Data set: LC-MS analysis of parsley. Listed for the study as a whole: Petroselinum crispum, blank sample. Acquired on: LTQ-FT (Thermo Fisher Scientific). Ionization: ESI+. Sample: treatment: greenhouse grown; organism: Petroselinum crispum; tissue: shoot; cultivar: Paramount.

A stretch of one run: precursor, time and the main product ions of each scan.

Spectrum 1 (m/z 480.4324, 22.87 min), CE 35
  peak 181.943 / 9106
  peak 274.988 / 3347
  peak 305.046 / 3479
  peak 307.312 / 4221
  peak 346.952 / 5005
  peak 350.876 / 9316
  peak 375.968 / 5933
  peak 393.902 / 4094
  peak 420.995 / 10000
  peak 435.077 / 3682
  peak 438.427 / 4966
  peak 444.174 / 6152
  peak 453.240 / 3750
  peak 461.880 / 9116

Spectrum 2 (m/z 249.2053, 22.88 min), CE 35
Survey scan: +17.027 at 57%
  peak 100.864 / 735
  peak 114.936 / 2502
  peak 116.972 / 902
  peak 173.055 / 10000
  peak 174.962 / 701
  peak 176.993 / 186
  peak 189.050 / 297
  peak 193.075 / 545
  peak 202.944 / 321
  peak 204.956 / 200
  peak 212.981 / 221
  peak 221.190 / 211
  peak 231.062 / 2988
  peak 232.088 / 361

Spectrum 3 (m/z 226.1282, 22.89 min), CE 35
  peak 119.865 / 105
  peak 162.104 / 208
  peak 162.971 / 892
  peak 180.121 / 329
  peak 198.048 / 103
  peak 208.189 / 3521
  peak 208.935 / 10000
  peak 210.085 / 210

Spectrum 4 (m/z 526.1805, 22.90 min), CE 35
  peak 181.932 / 718
  peak 204.184 / 2269
  peak 334.228 / 638
  peak 348.957 / 519
  peak 363.794 / 2876
  peak 381.771 / 792
  peak 392.336 / 590
  peak 396.862 / 10000
  peak 415.712 / 1339
  peak 467.923 / 1277
  peak 481.539 / 520
  peak 485.062 / 672

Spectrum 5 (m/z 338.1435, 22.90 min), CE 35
  peak 129.991 / 10000
  peak 132.155 / 569
  peak 176.092 / 489
  peak 202.022 / 740
  peak 206.943 / 476
  peak 279.081 / 446
  peak 291.912 / 5063
  peak 293.346 / 509
  peak 294.152 / 646
  peak 294.956 / 369
  peak 302.132 / 267
  peak 320.223 / 1293
  peak 321.362 / 507
  peak 329.052 / 245

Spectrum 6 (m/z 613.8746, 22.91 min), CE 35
  peak 349.126 / 3682
  peak 358.146 / 9048
  peak 381.274 / 2781
  peak 432.344 / 10000
  peak 438.764 / 2487
  peak 484.192 / 6045
  peak 515.249 / 4287

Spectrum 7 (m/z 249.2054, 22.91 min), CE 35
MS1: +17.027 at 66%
  peak 100.888 / 705
  peak 114.983 / 2365
  peak 117.041 / 1135
  peak 173.098 / 10000
  peak 175.034 / 793
  peak 189.142 / 229
  peak 190.915 / 177
  peak 193.097 / 431
  peak 202.974 / 419
  peak 207.155 / 208
  peak 213.029 / 230
  peak 220.996 / 293
  peak 230.970 / 2878
  peak 231.998 / 301

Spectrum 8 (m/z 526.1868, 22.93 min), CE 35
  peak 183.839 / 1427
  peak 277.190 / 1495
  peak 302.221 / 882
  peak 350.062 / 3062
  peak 363.081 / 1383
  peak 363.834 / 1819
  peak 378.986 / 881
  peak 397.149 / 10000
  peak 407.857 / 2588
  peak 424.865 / 1241
  peak 428.160 / 2861
  peak 467.989 / 2048
  peak 490.001 / 1517
  peak 508.480 / 883

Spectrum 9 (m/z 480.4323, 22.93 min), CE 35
  peak 246.103 / 2493
  peak 305.100 / 7515
  peak 317.992 / 3857
  peak 319.039 / 2620
  peak 348.130 / 3286
  peak 350.875 / 10000
  peak 361.162 / 2627
  peak 374.874 / 2527
  peak 420.821 / 8457
  peak 434.228 / 9512
  peak 438.861 / 3308
  peak 444.309 / 4736
  peak 462.098 / 5454
  peak 462.984 / 2556

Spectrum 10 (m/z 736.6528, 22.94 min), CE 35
  peak 308.004 / 10000
  peak 563.083 / 2888
  peak 589.134 / 4299
  peak 606.750 / 4314
  peak 607.520 / 2893
  peak 637.630 / 9189
  peak 646.209 / 4871

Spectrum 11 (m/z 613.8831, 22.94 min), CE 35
  peak 321.047 / 1998
  peak 355.826 / 4160
  peak 419.807 / 6299
  peak 431.261 / 9741
  peak 432.118 / 9575
  peak 438.951 / 3691
  peak 479.200 / 2656
  peak 482.067 / 2482
  peak 484.208 / 2654
  peak 485.558 / 10000
  peak 516.229 / 2010
  peak 597.327 / 6294

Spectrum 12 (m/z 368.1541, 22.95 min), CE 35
  peak 129.999 / 552
  peak 132.080 / 10000
  peak 177.179 / 652
  peak 206.035 / 9229
  peak 239.090 / 874
  peak 271.023 / 607
  peak 319.797 / 623
  peak 322.276 / 752
  peak 323.985 / 922
  peak 326.808 / 993
  peak 331.905 / 588
  peak 333.023 / 630
  peak 350.154 / 3650
  peak 351.034 / 1274

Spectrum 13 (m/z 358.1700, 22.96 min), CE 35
  peak 178.050 / 2151
  peak 196.036 / 10000
  peak 228.856 / 551
  peak 258.807 / 638
  peak 293.914 / 785
  peak 294.850 / 5142
  peak 296.185 / 555
  peak 298.331 / 731
  peak 312.043 / 2379
  peak 314.349 / 591
  peak 323.114 / 722
  peak 340.200 / 6938
  peak 342.090 / 569
  peak 349.139 / 1761

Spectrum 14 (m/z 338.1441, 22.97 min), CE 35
  peak 130.041 / 10000
  peak 131.963 / 825
  peak 176.045 / 363
  peak 201.896 / 788
  peak 207.119 / 763
  peak 208.912 / 1580
  peak 257.137 / 316
  peak 278.195 / 361
  peak 291.177 / 469
  peak 291.997 / 5615
  peak 293.098 / 670
  peak 310.037 / 543
  peak 319.917 / 1381
  peak 320.998 / 1183

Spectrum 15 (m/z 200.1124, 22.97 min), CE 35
  peak 122.020 / 1823
  peak 126.018 / 642
  peak 128.008 / 536
  peak 128.960 / 414
  peak 136.058 / 1165
  peak 140.095 / 1234
  peak 151.950 / 929
  peak 154.111 / 2505
  peak 158.170 / 782
  peak 158.976 / 1093
  peak 164.095 / 1315
  peak 172.100 / 1866
  peak 182.089 / 10000
  peak 183.045 / 2661

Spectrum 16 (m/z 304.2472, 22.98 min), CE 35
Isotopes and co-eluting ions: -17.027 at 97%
  peak 142.914 / 1009
  peak 159.061 / 341
  peak 174.980 / 355
  peak 203.988 / 462
  peak 214.127 / 693
  peak 222.885 / 960
  peak 229.095 / 478
  peak 256.962 / 291
  peak 258.044 / 674
  peak 262.830 / 1711
  peak 276.133 / 302
  peak 286.111 / 10000
  peak 286.879 / 6714
  peak 295.100 / 313

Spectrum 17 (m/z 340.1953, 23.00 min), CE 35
  peak 131.995 / 10000
  peak 144.912 / 814
  peak 174.963 / 848
  peak 177.128 / 652
  peak 235.876 / 4834
  peak 248.301 / 631
  peak 284.073 / 665
  peak 287.008 / 712
  peak 294.088 / 1827
  peak 295.261 / 1339
  peak 299.120 / 781
  peak 312.122 / 650
  peak 322.183 / 3967
  peak 323.008 / 2229

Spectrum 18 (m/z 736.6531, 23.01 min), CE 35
  peak 308.203 / 2903
  peak 403.869 / 4622
  peak 515.171 / 10000
  peak 547.649 / 5063
  peak 622.290 / 4932
  peak 638.073 / 3770

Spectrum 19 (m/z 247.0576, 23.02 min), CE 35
  peak 119.145 / 376
  peak 120.934 / 388
  peak 127.132 / 377
  peak 134.060 / 379
  peak 153.089 / 302
  peak 158.950 / 396
  peak 168.899 / 580
  peak 187.111 / 438
  peak 201.095 / 983
  peak 205.254 / 589
  peak 219.151 / 538
  peak 228.991 / 10000
  peak 230.086 / 386
  peak 232.045 / 789

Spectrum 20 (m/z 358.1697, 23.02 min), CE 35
  peak 147.959 / 1511
  peak 149.867 / 517
  peak 159.930 / 591
  peak 178.099 / 7388
  peak 186.161 / 699
  peak 196.031 / 10000
  peak 229.174 / 753
  peak 258.987 / 787
  peak 290.151 / 1123
  peak 294.972 / 4795
  peak 314.216 / 886
  peak 340.287 / 6748
  peak 341.143 / 1377
  peak 349.177 / 776

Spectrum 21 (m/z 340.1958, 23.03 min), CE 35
  peak 129.970 / 1685
  peak 132.065 / 10000
  peak 162.993 / 854
  peak 236.012 / 2059
  peak 273.126 / 554
  peak 280.843 / 779
  peak 286.806 / 698
  peak 294.056 / 1212
  peak 294.918 / 633
  peak 312.121 / 782
  peak 317.020 / 3174
  peak 321.905 / 950
  peak 322.907 / 3022
  peak 331.000 / 1060

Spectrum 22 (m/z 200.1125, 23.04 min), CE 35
  peak 82.929 / 590
  peak 96.928 / 456
  peak 122.042 / 1394
  peak 127.962 / 520
  peak 136.022 / 1304
  peak 146.081 / 559
  peak 152.026 / 913
  peak 153.988 / 2079
  peak 158.065 / 598
  peak 158.962 / 714
  peak 164.117 / 1293
  peak 172.054 / 1013
  peak 181.974 / 10000
  peak 183.036 / 1769

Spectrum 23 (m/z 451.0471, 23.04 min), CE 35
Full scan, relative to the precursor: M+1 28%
  peak 244.990 / 3462
  peak 271.214 / 897
  peak 275.245 / 861
  peak 280.119 / 922
  peak 289.235 / 3762
  peak 301.102 / 1295
  peak 303.288 / 1154
  peak 318.306 / 1172
  peak 332.270 / 930
  peak 353.139 / 796
  peak 377.073 / 2273
  peak 391.045 / 10000
  peak 406.876 / 5864
  peak 433.141 / 9702

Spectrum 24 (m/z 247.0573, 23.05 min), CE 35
  peak 121.009 / 733
  peak 126.968 / 398
  peak 129.889 / 539
  peak 141.064 / 458
  peak 159.117 / 502
  peak 173.063 / 500
  peak 187.051 / 517
  peak 201.214 / 750
  peak 204.905 / 1044
  peak 211.088 / 810
  peak 228.229 / 1865
  peak 229.004 / 10000
  peak 230.255 / 735
  peak 232.068 / 1031

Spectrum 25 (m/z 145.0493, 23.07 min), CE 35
  peak 84.946 / 187
  peak 98.910 / 2277
  peak 126.925 / 10000

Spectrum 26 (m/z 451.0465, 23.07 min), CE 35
  peak 244.918 / 737
  peak 289.159 / 6958
  peak 301.047 / 682
  peak 302.890 / 709
  peak 318.339 / 1068
  peak 322.070 / 1548
  peak 359.176 / 1311
  peak 362.993 / 1166
  peak 365.428 / 764
  peak 377.161 / 1624
  peak 391.000 / 10000
  peak 392.476 / 720
  peak 407.106 / 4048
  peak 433.265 / 9375

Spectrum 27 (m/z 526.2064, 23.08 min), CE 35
  peak 182.962 / 4846
  peak 273.953 / 4656
  peak 304.116 / 6714
  peak 308.047 / 9717
  peak 316.126 / 5420
  peak 332.263 / 5391
  peak 340.306 / 4583
  peak 364.225 / 4590
  peak 382.200 / 10000
  peak 397.371 / 7695
  peak 463.334 / 6660
  peak 477.993 / 4736
  peak 509.409 / 7856
  peak 512.081 / 3655

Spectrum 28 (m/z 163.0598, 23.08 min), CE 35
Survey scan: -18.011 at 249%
  peak 84.989 / 1605
  peak 88.971 / 1736
  peak 91.037 / 424
  peak 102.956 / 1267
  peak 107.007 / 4844
  peak 114.954 / 459
  peak 117.020 / 9585
  peak 118.934 / 801
  peak 119.962 / 815
  peak 121.027 / 1270
  peak 126.954 / 1925
  peak 130.928 / 429
  peak 135.044 / 3813
  peak 145.026 / 10000

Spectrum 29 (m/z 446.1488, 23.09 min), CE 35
  peak 152.028 / 1344
  peak 180.157 / 1064
  peak 231.180 / 884
  peak 248.929 / 8896
  peak 271.079 / 456
  peak 284.139 / 2251
  peak 314.269 / 692
  peak 357.312 / 526
  peak 374.839 / 4531
  peak 392.876 / 10000
  peak 400.064 / 466
  peak 410.218 / 1490
  peak 410.956 / 9375
  peak 428.183 / 971

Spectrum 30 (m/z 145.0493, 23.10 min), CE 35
  peak 84.883 / 160
  peak 98.952 / 2493
  peak 126.920 / 10000

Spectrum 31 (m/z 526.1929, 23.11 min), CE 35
  peak 211.786 / 2391
  peak 300.042 / 3787
  peak 346.317 / 2197
  peak 361.057 / 2773
  peak 378.051 / 2979
  peak 396.122 / 3777
  peak 397.218 / 9448
  peak 398.459 / 2783
  peak 440.040 / 2196
  peak 479.699 / 2539
  peak 490.377 / 7881
  peak 508.128 / 10000

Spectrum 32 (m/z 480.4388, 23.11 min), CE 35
  peak 182.219 / 4473
  peak 229.255 / 10000
  peak 301.147 / 3643
  peak 309.063 / 3635
  peak 315.058 / 4639
  peak 318.013 / 6655
  peak 319.341 / 6797
  peak 351.079 / 6055
  peak 380.929 / 4041
  peak 420.025 / 3582
  peak 436.288 / 3774
  peak 442.054 / 4033
  peak 444.119 / 6655
  peak 462.304 / 7837

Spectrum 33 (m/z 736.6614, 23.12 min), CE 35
  peak 394.234 / 3152
  peak 401.274 / 6592
  peak 571.499 / 2214
  peak 639.036 / 10000
  peak 692.422 / 2502
  peak 697.556 / 4993

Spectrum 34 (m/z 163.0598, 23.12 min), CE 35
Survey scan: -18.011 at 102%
  peak 84.983 / 1129
  peak 88.918 / 2456
  peak 103.021 / 1918
  peak 105.078 / 601
  peak 106.978 / 5723
  peak 114.961 / 524
  peak 117.041 / 8442
  peak 118.949 / 525
  peak 121.038 / 3359
  peak 126.993 / 1803
  peak 131.063 / 747
  peak 134.996 / 3245
  peak 143.051 / 589
  peak 145.023 / 10000

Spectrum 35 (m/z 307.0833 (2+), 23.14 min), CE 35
  peak 129.937 / 9434
  peak 164.102 / 1256
  peak 176.075 / 1208
  peak 242.673 / 2820
  peak 260.992 / 1720
  peak 269.626 / 4092
  peak 275.512 / 5063
  peak 289.204 / 909
  peak 298.572 / 7817
  peak 299.228 / 612
  peak 355.059 / 10000
  peak 409.152 / 1547
  peak 484.215 / 6729
  peak 538.095 / 1953

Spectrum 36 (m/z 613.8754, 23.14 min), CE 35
  peak 288.246 / 132
  peak 355.126 / 7837
  peak 356.134 / 604
  peak 433.053 / 123
  peak 452.410 / 110
  peak 466.212 / 366
  peak 484.080 / 10000
  peak 485.074 / 1555
  peak 595.196 / 1671
  peak 596.164 / 440

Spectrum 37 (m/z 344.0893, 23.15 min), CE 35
  peak 197.032 / 116
  peak 225.139 / 390
  peak 269.104 / 3494
  peak 280.108 / 185
  peak 287.174 / 125
  peak 298.097 / 227
  peak 326.059 / 10000
  peak 327.145 / 176

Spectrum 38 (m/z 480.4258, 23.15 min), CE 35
  peak 182.021 / 3911
  peak 230.196 / 2163
  peak 304.126 / 9189
  peak 318.058 / 8647
  peak 351.061 / 2900
  peak 359.149 / 1804
  peak 364.891 / 1865
  peak 382.107 / 5225
  peak 436.527 / 1984
  peak 442.915 / 3506
  peak 444.037 / 3452
  peak 458.225 / 3071
  peak 462.020 / 10000
  peak 463.052 / 3689

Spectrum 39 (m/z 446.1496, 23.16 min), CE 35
  peak 179.983 / 1256
  peak 231.035 / 970
  peak 248.907 / 8516
  peak 284.002 / 3157
  peak 339.064 / 696
  peak 356.857 / 2822
  peak 362.219 / 785
  peak 374.788 / 3638
  peak 392.211 / 935
  peak 393.041 / 10000
  peak 400.058 / 1113
  peak 410.414 / 3804
  peak 411.040 / 5659
  peak 428.490 / 1959

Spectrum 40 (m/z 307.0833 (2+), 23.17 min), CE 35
  peak 129.910 / 8628
  peak 164.056 / 646
  peak 176.096 / 607
  peak 242.654 / 3408
  peak 261.114 / 641
  peak 269.606 / 3408
  peak 275.528 / 4883
  peak 289.083 / 711
  peak 298.560 / 8018
  peak 355.129 / 10000
  peak 381.005 / 531
  peak 409.096 / 1288
  peak 484.128 / 6631
  peak 538.214 / 1635

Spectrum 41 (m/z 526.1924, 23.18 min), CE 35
  peak 184.112 / 2744
  peak 295.351 / 2576
  peak 300.181 / 5054
  peak 301.119 / 2600
  peak 345.228 / 4141
  peak 346.098 / 4888
  peak 364.357 / 5957
  peak 386.656 / 2605
  peak 397.063 / 5796
  peak 435.964 / 4182
  peak 466.064 / 10000
  peak 480.095 / 2854
  peak 493.519 / 2749
  peak 508.391 / 8232

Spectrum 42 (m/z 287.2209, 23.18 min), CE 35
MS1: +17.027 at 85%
  peak 123.973 / 1243
  peak 124.980 / 3699
  peak 163.057 / 1447
  peak 174.969 / 2676
  peak 182.951 / 948
  peak 187.018 / 1395
  peak 201.238 / 1181
  peak 203.008 / 8721
  peak 214.951 / 1288
  peak 223.108 / 927
  peak 224.979 / 5386
  peak 241.176 / 1342
  peak 269.026 / 10000
  peak 270.100 / 1146

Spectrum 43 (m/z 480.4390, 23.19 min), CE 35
  peak 182.105 / 1547
  peak 230.187 / 2568
  peak 251.129 / 1403
  peak 272.190 / 3093
  peak 286.037 / 1714
  peak 307.299 / 9692
  peak 360.291 / 2549
  peak 403.304 / 1032
  peak 408.453 / 2505
  peak 426.448 / 4783
  peak 436.162 / 1815
  peak 445.941 / 916
  peak 460.705 / 3103
  peak 462.056 / 10000

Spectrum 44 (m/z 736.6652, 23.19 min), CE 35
  peak 399.341 / 4075
  peak 497.266 / 10000
  peak 573.827 / 3770

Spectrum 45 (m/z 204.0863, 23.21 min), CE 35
  peak 84.966 / 1505
  peak 95.941 / 1562
  peak 114.024 / 6763
  peak 126.021 / 5059
  peak 127.006 / 1254
  peak 137.978 / 2181
  peak 143.985 / 2791
  peak 145.048 / 7300
  peak 156.070 / 3113
  peak 161.869 / 1276
  peak 163.018 / 4460
  peak 168.055 / 10000
  peak 186.010 / 7017
  peak 187.042 / 3198

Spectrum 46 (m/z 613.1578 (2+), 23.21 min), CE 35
  peak 355.101 / 8174
  peak 409.121 / 339
  peak 466.250 / 498
  peak 484.176 / 10000
  peak 538.188 / 353
  peak 595.137 / 2107

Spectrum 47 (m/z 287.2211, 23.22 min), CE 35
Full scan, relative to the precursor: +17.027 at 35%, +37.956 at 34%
  peak 124.111 / 3296
  peak 126.997 / 1160
  peak 185.064 / 1624
  peak 203.025 / 10000
  peak 222.940 / 2379
  peak 225.000 / 4260
  peak 227.270 / 2712
  peak 241.122 / 3403
  peak 241.972 / 1115
  peak 245.167 / 1785
  peak 246.026 / 1194
  peak 248.734 / 1078
  peak 269.129 / 9121
  peak 270.099 / 4229

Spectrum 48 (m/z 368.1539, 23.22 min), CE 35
  peak 129.964 / 585
  peak 132.065 / 10000
  peak 182.818 / 712
  peak 188.131 / 471
  peak 194.199 / 659
  peak 206.114 / 5508
  peak 284.125 / 930
  peak 290.225 / 814
  peak 308.976 / 2457
  peak 322.224 / 2281
  peak 322.958 / 624
  peak 324.059 / 523
  peak 340.066 / 459
  peak 350.307 / 3413

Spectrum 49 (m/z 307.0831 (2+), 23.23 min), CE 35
  peak 130.023 / 10000
  peak 176.117 / 775
  peak 179.039 / 686
  peak 242.749 / 3376
  peak 269.684 / 3928
  peak 275.643 / 5537
  peak 298.683 / 9717
  peak 355.058 / 9531
  peak 356.025 / 1375
  peak 380.998 / 710
  peak 409.159 / 892
  peak 484.144 / 5625
  peak 485.227 / 972
  peak 538.203 / 1423

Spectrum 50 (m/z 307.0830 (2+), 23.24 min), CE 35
  peak 129.943 / 9468
  peak 176.112 / 617
  peak 242.736 / 3743
  peak 260.973 / 709
  peak 269.673 / 3804
  peak 275.659 / 5166
  peak 298.487 / 8291
  peak 299.188 / 1696
  peak 355.052 / 10000
  peak 356.104 / 1218
  peak 409.145 / 1318
  peak 484.135 / 6567
  peak 485.146 / 1068
  peak 538.206 / 1588

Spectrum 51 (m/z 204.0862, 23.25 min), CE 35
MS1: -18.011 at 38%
  peak 84.992 / 1974
  peak 95.923 / 2498
  peak 113.975 / 5913
  peak 125.917 / 4983
  peak 127.040 / 1309
  peak 137.943 / 2766
  peak 143.994 / 3450
  peak 145.053 / 6587
  peak 155.932 / 2874
  peak 162.011 / 1255
  peak 162.959 / 3047
  peak 168.017 / 9219
  peak 186.062 / 10000
  peak 187.074 / 2881

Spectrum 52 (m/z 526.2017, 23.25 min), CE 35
  peak 259.087 / 2732
  peak 288.116 / 6191
  peak 300.060 / 3870
  peak 329.312 / 5186
  peak 364.278 / 3674
  peak 385.216 / 3474
  peak 391.405 / 3286
  peak 397.452 / 4219
  peak 427.971 / 4602
  peak 465.938 / 3813
  peak 468.270 / 5762
  peak 476.372 / 10000
  peak 508.242 / 3875
  peak 509.072 / 3694

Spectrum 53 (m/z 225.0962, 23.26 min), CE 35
  peak 86.979 / 551
  peak 104.966 / 285
  peak 118.982 / 495
  peak 120.937 / 394
  peak 146.973 / 265
  peak 160.908 / 260
  peak 164.964 / 179
  peak 179.017 / 410
  peak 180.955 / 157
  peak 184.013 / 258
  peak 189.005 / 345
  peak 197.121 / 221
  peak 207.005 / 10000
  peak 209.080 / 1220

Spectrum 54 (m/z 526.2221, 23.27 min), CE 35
  peak 165.160 / 3623
  peak 182.175 / 4292
  peak 256.029 / 3967
  peak 273.132 / 1769
  peak 326.380 / 2791
  peak 333.956 / 1808
  peak 339.128 / 1808
  peak 342.975 / 3604
  peak 363.181 / 3391
  peak 395.257 / 2042
  peak 465.978 / 1702
  peak 493.939 / 2042
  peak 508.241 / 10000
  peak 511.110 / 3706

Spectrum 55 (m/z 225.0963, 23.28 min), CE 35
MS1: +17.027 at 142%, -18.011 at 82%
  peak 86.929 / 307
  peak 104.918 / 235
  peak 118.906 / 646
  peak 120.904 / 366
  peak 138.914 / 248
  peak 146.967 / 201
  peak 160.975 / 330
  peak 178.910 / 301
  peak 184.025 / 364
  peak 189.072 / 297
  peak 197.038 / 199
  peak 206.980 / 10000
  peak 208.162 / 545
  peak 209.118 / 1713

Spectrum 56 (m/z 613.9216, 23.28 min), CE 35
  peak 355.131 / 6099
  peak 356.099 / 901
  peak 409.099 / 338
  peak 466.124 / 377
  peak 467.336 / 132
  peak 484.127 / 10000
  peak 485.214 / 1475
  peak 538.183 / 260
  peak 595.161 / 1625
  peak 596.294 / 523

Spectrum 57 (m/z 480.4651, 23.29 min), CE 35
  peak 182.192 / 10000
  peak 274.183 / 4077
  peak 303.187 / 6685
  peak 307.149 / 6685
  peak 330.790 / 2839
  peak 348.086 / 4180
  peak 351.246 / 4128
  peak 353.301 / 2180
  peak 374.894 / 3508
  peak 375.954 / 2915
  peak 415.892 / 4578
  peak 419.199 / 5269
  peak 434.504 / 4270
  peak 462.325 / 8726

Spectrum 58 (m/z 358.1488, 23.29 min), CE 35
  peak 116.964 / 175
  peak 131.985 / 293
  peak 147.992 / 1682
  peak 150.055 / 340
  peak 160.063 / 1073
  peak 178.051 / 10000
  peak 196.011 / 8706
  peak 217.058 / 269
  peak 237.170 / 166
  peak 253.132 / 356
  peak 294.726 / 240
  peak 295.332 / 223
  peak 298.236 / 555
  peak 340.193 / 1022

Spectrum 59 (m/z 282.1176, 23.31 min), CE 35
  peak 173.907 / 3337
  peak 181.990 / 1292
  peak 198.043 / 855
  peak 200.167 / 3103
  peak 213.058 / 898
  peak 223.191 / 1813
  peak 240.740 / 2212
  peak 250.250 / 1913
  peak 251.040 / 3948
  peak 253.958 / 1189
  peak 264.218 / 8926
  peak 265.010 / 2722
  peak 266.062 / 10000
  peak 267.038 / 1849

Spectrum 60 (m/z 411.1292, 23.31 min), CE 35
  peak 248.991 / 4307
  peak 264.259 / 1538
  peak 265.179 / 1549
  peak 267.208 / 2153
  peak 281.090 / 1982
  peak 282.172 / 5322
  peak 306.881 / 6909
  peak 336.216 / 2219
  peak 349.101 / 10000
  peak 364.914 / 3508
  peak 367.244 / 3723
  peak 375.367 / 3147
  peak 381.160 / 2245
  peak 392.838 / 5742
